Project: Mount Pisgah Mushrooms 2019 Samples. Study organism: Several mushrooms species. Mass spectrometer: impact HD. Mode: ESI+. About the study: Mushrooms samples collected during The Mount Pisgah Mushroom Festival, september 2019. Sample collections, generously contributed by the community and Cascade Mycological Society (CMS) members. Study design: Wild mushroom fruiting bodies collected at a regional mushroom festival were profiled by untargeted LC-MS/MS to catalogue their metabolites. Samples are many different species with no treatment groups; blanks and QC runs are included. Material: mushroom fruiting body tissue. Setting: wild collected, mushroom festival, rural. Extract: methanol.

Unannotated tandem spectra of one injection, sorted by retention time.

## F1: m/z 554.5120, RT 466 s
Product m/z: 252.2545,253.2593,264.2553,265.2596,282.2674,283.2694,518.4931,519.4901,536.5026,551.6283
I: 23,5,100,20,13,4,5,3,4,3

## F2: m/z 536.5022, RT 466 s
Product m/z: 94.0376,95.0611,250.2374,251.1101,252.2550,253.2610,256.2510,262.2388,263.2439,264.2537,265.2603,272.2472,280.2485,282.2681,299.3000,506.4886,507.4962,518.4908,533.3049,534.3764
I: 5,4,9,3,33,6,13,95,23,100,16,4,18,39,3,3,4,8,3,4

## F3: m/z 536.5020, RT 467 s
Product m/z: 94.0380,250.2378,252.2541,256.2494,262.2400,263.2427,264.2550,265.2575,280.2528,281.2551,282.2674,283.2691,518.4882
I: 5,7,15,4,100,18,71,17,17,5,16,4,5

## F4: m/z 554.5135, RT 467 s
Product m/z: 252.2547,253.2574,264.2557,265.2594,282.2668,283.2736,518.4943,551.6324
I: 23,6,100,18,16,4,4,3

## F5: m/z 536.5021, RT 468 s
Product m/z: 250.2387,252.2543,256.2486,262.2393,263.2429,264.2556,265.2585,280.2513,281.2548,282.2658,518.4867
I: 7,3,3,100,19,20,3,16,4,5,3

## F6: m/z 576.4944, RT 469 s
Product m/z: 197.0700,276.2212,278.2687,294.2313,295.2411,546.4936,573.5051,576.4960
I: 2,2,2,10,3,3,8,100

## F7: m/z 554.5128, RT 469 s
Product m/z: 223.0498,252.2540,253.2576,264.2560,265.2583,266.2637,282.2673,283.2740,299.0495,518.4891,536.5005,538.4585,551.6313
I: 3,39,5,100,18,4,13,4,4,4,4,5,5

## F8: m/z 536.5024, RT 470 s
Product m/z: 250.2394,256.2491,262.2396,263.2422,264.2457,280.2514,281.2531,518.4865
I: 9,5,100,20,3,13,4,3

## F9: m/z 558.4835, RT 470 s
Product m/z: 294.2318,538.4577,539.4610,556.4711,558.4845
I: 5,14,5,100,66

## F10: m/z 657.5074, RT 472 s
Product m/z: 81.0411,95.0578,293.1955,309.2303,319.2136,321.2286,337.1633,337.2649,338.1696,339.2788,340.2853,341.2943,345.2676,369.1795,375.2402,375.2902,601.5279,602.5163,654.5513,655.4423,655.4905,655.5519,657.5071
I: 3,4,6,4,8,10,27,7,6,4,6,5,8,3,6,6,4,3,5,4,6,9,100

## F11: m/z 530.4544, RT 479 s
Product m/z: 109.0770,125.0708,217.1119,267.1043,276.2169,276.2630,278.2037,294.2304,295.2365,388.3474,484.4677,512.4428,513.4469,514.4456,527.3312,530.4545
I: 2,4,2,2,4,2,2,20,3,2,2,25,7,3,2,100

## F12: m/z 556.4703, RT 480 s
Product m/z: 125.0731,169.0670,224.1447,254.2311,276.2223,278.2061,294.2305,295.2350,299.2952,355.0607,414.3732,415.3712,510.4622,538.4611,539.4626,540.4743,556.4696
I: 2,1,2,2,2,1,39,5,1,1,3,1,1,21,10,4,100

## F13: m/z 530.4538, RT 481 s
Product m/z: 111.0196,125.0741,162.0291,294.2305,295.2333,388.3505,389.3486,484.4512,512.4464,513.4485,514.4450,527.2723,528.4595,530.4536
I: 1,3,1,8,2,6,2,1,25,12,3,2,1,100

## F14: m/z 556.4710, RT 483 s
Product m/z: 125.0731,294.2317,414.3665,415.3741,510.4630,538.4608,539.4633,540.4671,556.4709
I: 1,4,4,1,1,24,10,2,100

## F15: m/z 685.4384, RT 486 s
Product m/z: 123.0579,162.0331,165.9064,273.0335,339.1735,402.2603,405.3085,496.2769,509.2215,560.4991,683.4594,683.5355,683.6514,685.4362
I: 8,5,4,4,6,12,7,5,5,6,5,14,5,100

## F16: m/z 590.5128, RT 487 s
Product m/z: 307.2731,460.3759,540.4814,541.4804,558.4875,559.4898,560.4936,587.4684,587.5019,587.5471,588.4122,588.5518,590.5144
I: 5,15,6,3,100,47,9,4,6,20,3,13,38

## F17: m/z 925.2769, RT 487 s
Product m/z: 147.0455,167.0368,221.0682,223.0479,224.0495,225.0280,226.0310,266.9865,281.0396,282.0433,284.9981,297.0728,298.0720,299.0498,300.0554,301.0500,341.0048,342.0139,343.0048,355.0618,356.0627,357.0580,358.0559,359.0205,360.0216,361.0212,371.0935,372.0930,373.0897,429.0815,430.0848,431.0812,445.1131,446.1142,447.1160
I: 4,4,3,21,4,6,4,7,11,3,8,14,4,23,7,4,10,4,4,100,39,23,4,29,10,9,44,15,17,40,10,7,12,10,5

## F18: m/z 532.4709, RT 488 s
Product m/z: 123.0172,434.3558,435.3652,514.4610,529.3787,530.4507,532.4709
I: 2,10,4,6,2,3,100

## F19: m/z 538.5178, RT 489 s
Product m/z: 252.2547,264.2549,265.2581,282.2663,283.2698
I: 12,100,20,17,5

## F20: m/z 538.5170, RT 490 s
Product m/z: 252.2541,256.2499,264.2553,265.2584,282.2662,283.2708
I: 15,3,100,17,22,4

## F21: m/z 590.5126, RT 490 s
Product m/z: 460.3752,461.3777,540.4679,558.4863,559.4886,560.4911,587.5486,588.5571,590.5154
I: 9,5,5,100,42,9,11,5,26

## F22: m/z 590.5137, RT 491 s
Product m/z: 460.3711,540.4826,558.4867,559.4901,560.4927,587.5486,588.5530,590.5129
I: 6,3,100,37,8,6,3,27

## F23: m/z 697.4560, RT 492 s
Product m/z: 80.9193,82.9188,123.0180,218.1733,219.1780,355.0565,598.4940,613.4709,639.4963,640.4974,641.5128,642.5056,657.3611,695.4513
I: 19,8,5,36,11,3,4,3,100,33,4,4,3,4

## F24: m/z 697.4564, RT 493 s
Product m/z: 80.9194,82.9148,193.0655,218.1740,219.1786,601.5122,639.4957,640.4981,641.5031,694.5825
I: 29,5,4,38,9,3,100,49,7,3

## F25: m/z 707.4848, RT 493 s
Product m/z: 90.9515,552.3344,639.4955,640.5004,641.5026,663.4589
I: 3,3,100,43,13,3

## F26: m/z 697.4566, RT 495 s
Product m/z: 80.9204,82.9164,218.1745,219.1743,253.1248,389.3102,417.3046,639.4987,640.4991
I: 33,10,79,9,6,11,10,100,35

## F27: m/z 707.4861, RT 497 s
Product m/z: 551.3246,607.3901,639.4971,640.4997,641.5056,642.5079,663.4482
I: 4,7,100,53,10,3,3

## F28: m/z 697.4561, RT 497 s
Product m/z: 80.9202,82.9173,218.1736,219.1800,343.1678,359.2448,597.4857,639.4980,640.5018,641.5058,642.5260
I: 32,9,36,6,3,4,4,100,36,13,3

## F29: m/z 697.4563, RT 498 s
Product m/z: 80.9192,82.9181,218.1739,219.1780,639.4981,640.5002,641.4992,697.4513
I: 33,8,30,7,100,44,11,5

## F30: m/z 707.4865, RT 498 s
Product m/z: 359.2513,495.2645,551.3312,607.3895,639.4974,640.5012,641.5045,663.4453
I: 3,6,4,7,100,39,11,5

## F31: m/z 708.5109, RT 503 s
Product m/z: 137.0368,176.0434,349.1501,383.1244,439.1960,446.3683,495.2654,496.2640,551.3245,552.3279,607.3876,608.3892,609.4028,639.4949,640.5007,663.4553,664.4537,666.4632,705.5779,706.5739,708.5093
I: 5,5,5,6,10,6,65,25,89,40,100,38,9,38,21,57,19,6,11,5,7

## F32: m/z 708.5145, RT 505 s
Product m/z: 439.1892,440.1995,495.2650,496.2619,497.2695,551.3276,552.3318,553.3320,607.3904,608.3920,609.3948,610.4049,639.5016,640.5075,663.4532,664.4584,665.4619
I: 8,5,71,26,7,100,39,6,95,38,9,3,11,7,92,36,8

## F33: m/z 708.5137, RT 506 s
Product m/z: 439.1985,440.2031,495.2629,496.2660,497.2700,551.3260,552.3310,553.3323,607.3915,608.3938,609.4018,639.4938,663.4551,664.4610,665.4639
I: 18,4,87,29,4,100,40,10,98,43,9,3,81,35,9

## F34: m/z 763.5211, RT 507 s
Product m/z: 101.0455,102.0487,102.1009,104.0836,236.1375,498.3742,500.3928,639.4882,760.6124,761.6078
I: 100,7,6,9,4,12,3,6,16,11

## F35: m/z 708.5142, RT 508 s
Product m/z: 439.2004,440.2011,495.2628,496.2668,497.2678,551.3280,552.3297,553.3348,607.3900,608.3948,609.3965,663.4550,664.4578,665.4606
I: 13,4,80,24,6,90,39,6,100,42,8,76,44,9

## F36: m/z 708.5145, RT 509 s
Product m/z: 439.1981,440.2031,495.2626,496.2661,497.2703,551.3268,552.3318,553.3330,607.3909,608.3935,609.3964,663.4547,664.4578,665.4607
I: 14,4,84,27,5,100,36,7,97,44,9,80,39,9

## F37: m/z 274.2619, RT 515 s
Product m/z: 106.0606,218.0858,230.2340,256.2543,257.2582,274.2619
I: 9,6,6,16,5,100

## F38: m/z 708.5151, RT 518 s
Product m/z: 90.9501,144.0793,439.2021,495.2615,496.2669,551.3247,552.3302,553.3340,591.4883,607.3902,608.3964,609.3981,641.5097,642.5165,663.4542,664.4567,665.4604,705.4375
I: 6,5,12,89,19,94,26,11,5,96,57,11,65,16,100,55,11,7

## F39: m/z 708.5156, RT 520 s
Product m/z: 325.2073,495.2646,496.2656,551.3250,552.3361,553.3344,607.3857,608.3935,641.5145,642.5139,643.5183,663.4555,664.4630,665.4655
I: 3,22,7,18,9,3,24,7,100,44,10,16,8,4

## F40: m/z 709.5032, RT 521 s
Product m/z: 90.9507,325.1973,430.3322,439.2054,495.2606,496.2689,551.3291,552.3278,607.3882,608.3881,609.4019,641.5098,642.5142,643.5215,644.5230,663.4558,664.4557
I: 5,3,3,4,15,5,20,8,20,10,3,100,48,11,3,16,7
